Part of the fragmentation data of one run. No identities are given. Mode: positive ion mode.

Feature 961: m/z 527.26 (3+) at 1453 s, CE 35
intense, >25%: 617.03 / 673.57. moderate, 5-25%: 207.15 / 234.98 / 449.42 / 552.45.

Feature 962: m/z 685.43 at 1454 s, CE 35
intense, >25%: 557.39. moderate, 5-25%: 539.42 / 667.51 / 668.48.

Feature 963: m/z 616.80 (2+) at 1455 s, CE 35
intense, >25%: 607.98. moderate, 5-25%: 487.92 / 685.47 / 845.62. faint, <5%: 423.32 / 598.81.

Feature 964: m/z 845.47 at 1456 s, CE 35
intense, >25%: 717.48 / 827.45. moderate, 5-25%: 699.48 / 700.46 / 828.56.

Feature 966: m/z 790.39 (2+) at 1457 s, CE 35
intense, >25%: 673.60 / 685.57 / 845.52 / 974.58 / 1103.64 / 1232.74. moderate, 5-25%: 303.19 / 416.39 / 477.14 / 517.34 / 543.54 / 552.51 / 557.44 / 588.31 / 608.05 / 617.08 / 664.40 / 686.56 / 717.39 / 735.20 / 755.26 / 772.84 / 781.77 / 828.57 / 846.50 / 895.32 / 957.54 / 975.57 / 1085.78 / 1086.69 / 1104.72 / 1214.63 / 1233.75 / 1345.77 / 1433.74 / 1451.80.

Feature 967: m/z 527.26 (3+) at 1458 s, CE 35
intense, >25%: 617.01 / 673.56. moderate, 5-25%: 207.06 / 234.93 / 449.35 / 552.50.

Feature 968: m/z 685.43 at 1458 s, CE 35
intense, >25%: 557.44. moderate, 5-25%: 539.36 / 667.50 / 668.42.

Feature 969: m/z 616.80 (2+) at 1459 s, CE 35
intense, >25%: 607.96. moderate, 5-25%: 423.22 / 598.77 / 685.49. faint, <5%: 487.75 / 845.61.

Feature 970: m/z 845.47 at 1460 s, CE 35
intense, >25%: 717.51. moderate, 5-25%: 699.47 / 700.47 / 826.96 / 827.78 / 828.62.

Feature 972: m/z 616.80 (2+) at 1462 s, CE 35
intense, >25%: 607.90. moderate, 5-25%: 423.22 / 487.94 / 598.82 / 685.50 / 845.57.

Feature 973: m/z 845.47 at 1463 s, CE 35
intense, >25%: 717.46. moderate, 5-25%: 699.47 / 700.48 / 826.72 / 827.59 / 828.56.

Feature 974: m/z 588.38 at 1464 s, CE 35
intense, >25%: 460.28. moderate, 5-25%: 442.39 / 544.42 / 553.38 / 570.46 / 571.41.

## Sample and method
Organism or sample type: Homo sapiens
Mass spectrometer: Thermo LTQ XL
Preparation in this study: Sweat pooled, frozen, lyophilized; SDS-PAGE in 2 gels (175 ug peptides or 2 ug protein), slices excised, in-gel digested, reversed-phase nanoLC-MS/MS (Easy-Spray PepMap) on LTQ XL.
Method: gel loaded with 2ug_Protein
Fraction: gel slice E
Material: sweat
Treatment: exercise on treadmill
Study: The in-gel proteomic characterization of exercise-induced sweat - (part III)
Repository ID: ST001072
